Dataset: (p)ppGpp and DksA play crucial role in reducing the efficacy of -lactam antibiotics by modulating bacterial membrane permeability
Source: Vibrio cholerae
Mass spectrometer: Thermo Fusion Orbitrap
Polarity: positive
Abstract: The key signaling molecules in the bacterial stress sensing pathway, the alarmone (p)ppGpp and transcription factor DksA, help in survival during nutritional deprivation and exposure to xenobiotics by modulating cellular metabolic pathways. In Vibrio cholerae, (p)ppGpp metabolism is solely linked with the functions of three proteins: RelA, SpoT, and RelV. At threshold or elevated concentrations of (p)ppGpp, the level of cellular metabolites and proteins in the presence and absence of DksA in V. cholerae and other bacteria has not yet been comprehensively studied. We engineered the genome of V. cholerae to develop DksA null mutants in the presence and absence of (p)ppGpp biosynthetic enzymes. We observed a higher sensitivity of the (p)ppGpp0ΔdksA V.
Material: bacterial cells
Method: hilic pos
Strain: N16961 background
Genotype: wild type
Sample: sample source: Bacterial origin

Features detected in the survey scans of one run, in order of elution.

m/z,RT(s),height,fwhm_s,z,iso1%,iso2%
152.005,187,6.1e4,16,-,-,-
304.187,187,4.1e4,9,-,-,-
364.187,187,2.7e4,7,-,-,-
484.313,187,2.6e4,7,-,-,-
214.253,187,2.3e4,9,-,-,-
413.240,187,2.2e4,7,-,-,-
270.243,187,1.2e4,9,-,-,-
211.108,187,1.1e4,11,-,-,-
445.120,187,8.7e3,32,-,-,-
150.113,188,5.3e4,9,-,-,-
187.962,188,4.9e4,16,-,-,-
345.213,188,4.8e4,9,-,-,-
170.104,188,4.3e4,16,-,-,-
364.099,188,3.1e4,7,-,-,-
274.176,188,2.9e4,7,-,-,-
245.076,188,2.8e4,16,-,-,-
112.036,188,2.3e4,11,-,-,-
328.899,188,2.0e4,14,-,-,-
200.237,188,1.7e4,9,-,-,-
399.260,188,1.1e4,9,-,-,-
312.925,188,9.8e3,11,-,-,-
357.827,188,7.8e3,11,-,-,-
373.801,188,7.7e3,16,-,-,-
223.053,188,7.3e3,11,-,-,-
137.107,188,6.6e3,14,-,-,-
248.186,188,6.3e3,11,-,-,-
79.029,188,6.1e3,41,-,-,-
233.079,188,6.0e3,16,-,-,-
113.048,190,8.2e4,16,-,-,-
377.146,190,7.6e4,23,1,18,-
402.212,190,7.1e4,7,-,-,-
263.139,190,5.6e4,7,-,-,-
320.182,190,5.1e4,5,-,-,-
484.254,190,5.1e4,174,-,-,-
261.050,190,5.1e4,14,-,-,-
254.967,190,4.4e4,9,-,-,-
290.171,190,3.8e4,7,-,-,-
680.480,190,3.1e4,172,-,-,-
288.192,190,2.6e4,7,-,-,-
415.102,190,2.1e4,23,-,-,-
460.277,190,1.7e4,9,-,-,-
112.366,190,1.7e4,12,-,-,-
111.736,190,1.7e4,9,-,-,-
430.244,190,1.5e4,152,-,-,-
238.993,190,1.4e4,7,-,-,-
260.186,190,1.3e4,19,-,-,-
81.045,190,1.3e4,252,-,-,-
413.217,190,1.3e4,37,-,-,-
97.040,190,9.0e3,35,-,-,-
131.118,190,8.9e3,42,-,-,-
522.598,190,8.5e3,14,-,-,-
238.228,192,6.0e4,9,-,-,-
121.040,192,5.5e4,7,-,-,-
203.139,192,4.3e4,7,-,-,-
367.238,192,3.3e4,172,-,-,-
276.155,192,2.9e4,7,-,-,-
294.145,192,2.4e4,7,-,-,-
477.309,192,2.0e4,7,-,-,-
112.037,192,1.7e4,14,-,-,-
111.981,192,1.6e4,12,-,-,-
75.100,192,1.6e4,165,-,-,-
112.040,192,1.5e4,11,-,-,-
663.454,192,1.5e4,150,-,-,-
818.359,192,1.1e4,65,-,-,-
113.058,192,1.1e4,23,-,-,-
151.003,192,8.4e3,12,-,-,-
256.264,192,8.3e3,53,-,-,-
256.965,192,8.3e3,7,-,-,-
779.849,192,8.1e3,18,-,-,-
556.276,192,8.0e3,21,-,-,-
300.202,192,7.8e3,21,-,-,-
780.811,192,7.8e3,42,-,-,-
756.923,192,7.8e3,28,-,-,-
107.070,192,7.2e3,12,-,-,-
192.175,194,4.0e4,5,-,-,-
308.243,194,3.6e4,344,-,-,-
95.024,194,3.4e4,21,-,-,-
279.894,194,2.6e4,7,-,-,-
446.239,194,2.1e4,168,-,-,-
116.017,194,1.8e4,220,-,-,-
171.988,194,1.6e4,16,-,-,-
259.104,194,1.5e4,12,-,-,-
355.824,194,1.3e4,7,-,-,-
218.154,194,1.3e4,79,-,-,-
343.311,194,1.2e4,7,-,-,-
125.071,194,8.4e3,32,-,-,-
255.243,194,8.3e3,88,-,-,-
240.866,194,7.5e3,21,-,-,-
262.180,194,7.3e3,23,-,-,-
314.217,194,7.1e3,19,-,-,-
95.060,194,7.0e3,21,-,-,-
120.081,194,5.9e3,23,-,-,-
353.222,195,3.0e4,179,-,-,-
289.777,195,2.9e4,140,-,-,-
155.154,195,2.9e4,7,-,-,-
824.666,195,1.1e4,11,-,-,-
215.845,195,1.1e4,120,-,-,-
276.253,195,9.7e3,67,-,-,-
349.733,195,9.1e3,39,-,-,-
297.872,195,9.1e3,14,-,-,-
306.243,195,7.8e3,37,-,-,-
74.060,197,7.0e4,11,-,-,-
246.243,197,3.8e4,9,-,-,-
213.847,197,3.2e4,140,-,-,-
497.598,197,1.3e4,113,-,-,-
889.452,197,9.1e3,9,-,-,-
292.220,197,9.0e3,11,-,-,-
124.923,197,8.4e3,92,-,-,-
104.992,197,7.5e3,21,-,-,-
197.873,197,7.4e3,87,-,-,-
868.522,197,7.1e3,12,-,-,-
493.604,197,6.3e3,23,-,-,-
569.533,197,6.2e3,11,-,-,-
369.348,199,2.0e4,7,-,-,-
368.241,199,9.3e3,9,-,-,-
141.913,199,8.5e3,126,-,-,-
480.280,199,8.1e3,172,-,-,-
289.187,199,8.0e3,9,-,-,-
419.671,199,7.7e3,11,-,-,-
616.447,199,6.8e3,12,-,-,-
782.808,199,6.7e3,16,-,-,-
602.470,199,6.6e3,7,-,-,-
632.421,199,5.9e3,9,-,-,-
186.828,201,4.7e4,133,-,-,-
231.134,201,2.6e4,12,-,-,-
200.165,201,2.4e4,14,-,-,-
884.496,201,1.2e4,7,-,-,-
513.572,201,1.1e4,23,-,-,-
170.096,201,1.0e4,117,-,-,-
420.319,201,9.7e3,117,-,-,-
502.244,201,9.2e3,147,-,-,-
929.313,201,9.0e3,9,-,-,-
927.316,201,7.5e3,9,-,-,-
217.107,201,7.4e3,18,-,-,-
571.531,201,7.4e3,9,-,-,-
450.611,201,7.2e3,7,-,-,-
847.593,201,7.2e3,14,-,-,-
848.554,201,6.8e3,11,-,-,-
96.056,201,6.4e3,11,-,-,-
220.118,203,7.6e4,11,-,-,-
380.131,203,1.7e4,18,-,-,-
380.672,203,1.6e4,9,-,-,-
887.454,203,1.2e4,9,-,-,-
302.233,203,1.1e4,18,-,-,-
878.505,203,9.1e3,11,-,-,-
306.740,203,7.3e3,12,-,-,-
323.299,203,6.7e3,19,-,-,-
139.148,203,6.2e3,21,-,-,-
509.578,203,6.0e3,11,-,-,-
901.431,204,1.1e4,14,-,-,-
883.460,204,8.0e3,12,-,-,-
526.541,204,7.2e3,16,-,-,-
346.222,204,6.5e3,9,-,-,-
173.092,204,6.4e3,16,-,-,-
308.040,206,7.0e4,7,-,-,-
309.048,206,4.1e4,16,-,-,-
83.061,208,5.4e4,344,-,-,-
224.078,208,3.0e4,18,-,-,-
292.073,208,2.8e4,19,-,-,-
203.085,208,1.7e4,32,-,-,-
532.836,208,1.6e4,19,-,-,-
296.210,208,1.3e4,14,-,-,-
448.254,208,1.1e4,166,-,-,-
176.875,208,1.0e4,110,-,-,-
314.207,208,9.8e3,14,-,-,-
354.226,208,9.2e3,142,-,-,-
264.253,208,8.8e3,26,-,-,-
104.071,208,6.7e3,14,-,-,-
138.043,210,2.6e4,19,-,-,-
514.865,210,2.3e4,21,-,-,-
310.045,210,1.8e4,21,-,-,-
678.704,210,1.7e4,18,-,-,-
588.798,210,1.7e4,18,-,-,-
445.951,210,1.6e4,21,-,-,-
202.946,210,1.3e4,18,-,-,-
680.701,210,1.3e4,21,-,-,-
602.774,210,1.3e4,18,-,-,-
586.801,210,1.2e4,16,-,-,-
516.862,210,1.0e4,19,-,-,-
268.831,210,8.8e3,78,-,-,-
490.548,210,8.8e3,19,-,-,-
575.125,211,7.9e4,18,-,-,-
203.178,211,6.5e4,5,-,-,-
365.003,211,3.1e4,19,-,-,-
385.342,211,2.5e4,11,1,29,-
454.909,211,2.1e4,19,-,-,-
367.000,211,1.8e4,18,-,-,-
201.419,211,1.4e4,14,-,-,-
606.769,211,1.2e4,19,-,-,-
590.795,211,1.0e4,21,-,-,-
682.698,211,7.5e3,16,-,-,-
754.634,211,6.9e3,16,-,-,-
496.894,211,5.9e3,12,-,-,-
345.000,213,4.7e4,19,-,-,-
530.839,213,3.3e4,19,-,-,-
528.842,213,3.1e4,19,-,-,-
262.034,213,1.6e4,19,-,-,-
377.263,213,1.2e4,28,-,-,-
559.151,213,9.2e3,7,-,-,-
322.055,213,8.7e3,18,-,-,-
494.862,213,8.6e3,11,-,-,-
649.057,213,8.2e3,12,-,-,-
752.636,213,6.7e3,9,-,-,-
205.086,213,6.7e3,19,-,-,-
380.977,215,8.1e4,21,1,13,45
267.072,215,5.6e4,21,-,-,-
418.932,215,5.1e4,21,1,12,52
323.039,215,4.9e4,14,-,-,-
537.169,215,4.4e4,19,-,-,-
305.028,215,3.5e4,21,-,-,-
153.041,215,2.1e4,28,-,-,-
662.730,215,1.6e4,18,-,-,-
456.906,215,1.5e4,18,-,-,-
361.139,215,1.3e4,11,-,-,-
404.143,215,7.1e3,11,-,-,-
429.977,215,7.0e3,7,-,-,-
327.141,217,7.5e4,14,1,13,-
285.083,217,5.9e4,14,1,15,-
242.139,217,2.1e4,27,-,-,-
314.146,217,2.0e4,18,-,-,-
604.771,217,1.9e4,19,-,-,-
576.128,217,1.9e4,16,-,-,-
512.868,217,1.8e4,19,-,-,-
187.144,217,1.7e4,12,-,-,-
360.995,217,1.3e4,12,-,-,-
270.085,217,1.3e4,21,-,-,-
329.026,217,1.2e4,18,-,-,-
664.727,217,1.0e4,18,-,-,-
438.935,217,9.9e3,18,-,-,-
231.170,217,8.1e3,16,-,-,-
107.086,217,6.5e3,14,-,-,-
407.995,218,2.0e4,21,-,-,-
233.150,218,1.9e4,12,-,-,-
402.958,218,1.1e4,19,-,-,-
124.087,218,9.9e3,264,-,-,-
146.081,220,8.1e3,19,-,-,-
878.505,220,6.9e3,12,-,-,-
300.202,220,6.1e3,11,-,-,-
427.378,220,5.9e3,43,-,-,-
458.093,222,2.7e4,9,-,-,-
420.138,222,1.7e4,9,-,-,-
302.746,222,9.6e3,69,-,-,-
104.992,222,7.5e3,71,-,-,-
216.159,224,1.0e4,18,-,-,-
721.506,224,5.7e3,18,-,-,-
711.535,226,7.4e3,11,-,-,-
258.170,227,7.0e4,12,1,14,-
248.018,227,1.6e4,20,-,-,-
175.042,227,8.7e3,16,-,-,-
611.185,227,8.2e3,48,-,-,-
247.971,227,7.1e3,14,-,-,-
488.927,227,7.0e3,9,-,-,-
490.924,227,6.0e3,9,-,-,-
144.066,227,5.8e3,9,-,-,-
549.694,227,5.8e3,11,-,-,-
183.063,229,4.1e4,20,-,-,-
219.134,229,2.9e4,16,-,-,-
397.834,229,2.2e4,18,-,-,-
561.673,229,1.3e4,18,-,-,-
547.696,229,1.2e4,16,-,-,-
337.878,229,1.1e4,18,-,-,-
287.111,229,1.1e4,16,-,-,-
664.457,229,8.5e3,76,-,-,-
695.562,229,7.8e3,9,-,-,-
236.157,229,7.8e3,35,-,-,-
485.743,229,6.4e3,7,-,-,-
230.158,229,6.3e3,12,-,-,-
440.827,229,6.3e3,11,-,-,-
438.829,229,5.9e3,11,-,-,-
174.160,229,5.7e3,23,-,-,-
227.968,231,8.2e4,18,-,-,-
303.106,231,5.5e4,14,1,12,-
168.052,231,3.6e4,18,-,-,-
210.110,231,3.4e4,18,-,-,-
411.810,231,2.6e4,18,-,-,-
211.995,231,2.4e4,18,-,-,-
162.076,231,2.3e4,12,-,-,-
182.078,231,1.7e4,18,-,-,-
210.062,231,1.3e4,20,-,-,-
229.967,231,1.2e4,18,-,-,-
399.831,231,1.1e4,14,-,-,-
487.740,231,1.1e4,14,-,-,-
563.670,231,9.8e3,14,-,-,-
637.603,231,8.4e3,12,-,-,-
197.115,231,7.8e3,16,-,-,-
135.030,231,7.4e3,9,-,-,-
759.222,231,6.8e3,59,-,-,-
473.764,231,6.0e3,12,-,-,-
137.944,231,5.8e3,76,-,-,-
341.062,233,5.9e4,16,-,-,-
153.054,233,5.3e4,18,-,-,-
191.010,233,3.3e4,20,-,-,-
154.084,233,1.9e4,18,-,-,-
184.047,233,1.6e4,16,-,-,-
395.836,233,1.6e4,18,-,-,-
219.003,233,1.5e4,20,-,-,-
545.699,233,1.2e4,14,-,-,-
339.875,233,1.1e4,14,-,-,-
471.766,233,8.7e3,14,-,-,-
111.092,233,5.7e3,12,-,-,-
413.808,234,3.0e4,18,-,-,-
155.068,234,2.8e4,21,-,-,-
82.053,234,2.7e4,266,-,-,-
415.805,234,1.6e4,16,-,-,-
325.088,234,1.6e4,16,-,-,-
446.261,234,1.2e4,11,-,-,-
181.047,234,1.1e4,18,-,-,-
140.057,234,9.1e3,18,-,-,-
364.897,234,7.5e3,14,-,-,-
263.945,234,7.5e3,12,-,-,-
257.943,234,7.5e3,14,-,-,-
306.117,234,7.3e3,9,-,-,-
543.702,234,6.8e3,12,-,-,-
133.086,234,6.5e3,62,-,-,-
452.322,236,1.1e4,151,-,-,-
167.068,236,8.4e3,18,-,-,-
227.043,238,6.5e4,14,-,-,-
189.087,238,2.9e4,14,-,-,-
211.069,238,1.6e4,12,-,-,-
306.060,238,1.5e4,20,-,-,-
156.052,238,1.3e4,21,-,-,-
293.175,238,7.9e3,43,-,-,-
217.107,238,7.6e3,48,-,-,-
685.204,238,7.2e3,46,-,-,-
79.029,238,6.9e3,69,-,-,-
701.410,238,5.7e3,28,-,-,-
485.258,240,1.4e4,184,-,-,-
435.645,240,1.1e4,124,-,-,-
252.181,240,1.1e4,227,-,-,-
878.505,240,9.5e3,37,-,-,-
564.338,240,8.6e3,110,-,-,-
130.050,240,7.8e3,9,-,-,-
931.311,240,7.0e3,18,-,-,-
122.097,240,7.0e3,23,-,-,-
264.999,240,6.3e3,7,-,-,-
345.738,242,1.7e4,66,-,-,-
885.458,242,1.2e4,41,-,-,-
813.720,242,8.5e3,73,-,-,-
139.075,242,8.3e3,74,-,-,-
306.264,242,6.8e3,57,-,-,-
888.416,242,6.6e3,16,-,-,-
199.206,242,6.4e3,9,-,-,-
89.060,242,6.3e3,46,-,-,-
943.290,242,6.1e3,18,-,-,-
273.167,242,5.8e3,27,-,-,-
843.599,243,1.6e4,37,-,-,-
297.240,243,1.4e4,103,-,-,-
309.227,243,1.2e4,237,-,-,-
922.361,243,9.4e3,57,-,-,-
235.190,243,8.2e3,167,-,-,-
479.627,243,7.7e3,50,-,-,-
911.342,243,7.5e3,25,-,-,-
73.076,243,7.0e3,41,-,-,-
334.303,243,6.4e3,135,-,-,-
89.079,243,6.1e3,55,-,-,-
270.829,243,6.0e3,14,-,-,-
857.576,245,1.2e4,53,-,-,-
906.387,245,1.2e4,39,-,-,-
511.575,245,1.2e4,94,-,-,-
413.217,245,1.2e4,53,-,-,-
901.431,245,1.1e4,44,-,-,-
887.455,245,1.1e4,59,-,-,-
419.671,245,1.1e4,48,-,-,-
381.217,245,9.1e3,92,-,-,-
450.611,245,9.0e3,71,-,-,-
284.805,245,8.3e3,80,-,-,-
752.929,245,6.4e3,11,-,-,-
892.410,245,5.9e3,27,-,-,-
314.799,245,5.9e3,20,-,-,-
490.265,247,1.9e4,174,-,-,-
248.781,247,1.9e4,73,-,-,-
378.675,247,1.8e4,60,-,-,-
349.733,247,9.8e3,80,-,-,-
889.452,247,8.4e3,60,-,-,-
924.358,247,8.0e3,46,-,-,-
416.616,247,7.6e3,46,-,-,-
226.159,247,7.1e3,57,-,-,-
286.803,247,6.2e3,32,-,-,-
971.172,247,6.2e3,12,-,-,-
246.784,249,4.7e4,94,-,-,-
363.710,249,2.7e4,96,-,-,-
121.040,249,2.0e4,11,-,-,-
861.570,249,1.5e4,43,-,-,-
439.640,249,1.5e4,64,-,-,-
365.707,249,1.4e4,98,-,-,-
215.125,249,1.3e4,133,-,-,-
862.531,249,1.2e4,43,-,-,-
841.602,249,1.1e4,39,-,-,-
291.775,249,1.0e4,99,-,-,-
254.967,249,1.0e4,48,-,-,-
883.460,249,8.9e3,57,-,-,-
844.635,249,7.6e3,44,-,-,-
107.086,249,6.7e3,37,-,-,-
573.528,249,6.5e3,25,-,-,-
890.413,249,6.5e3,30,-,-,-
920.363,249,6.4e3,21,-,-,-
509.578,249,6.3e3,21,-,-,-
869.484,249,6.2e3,34,-,-,-
876.508,249,6.1e3,20,-,-,-
140.115,249,6.0e3,12,-,-,-
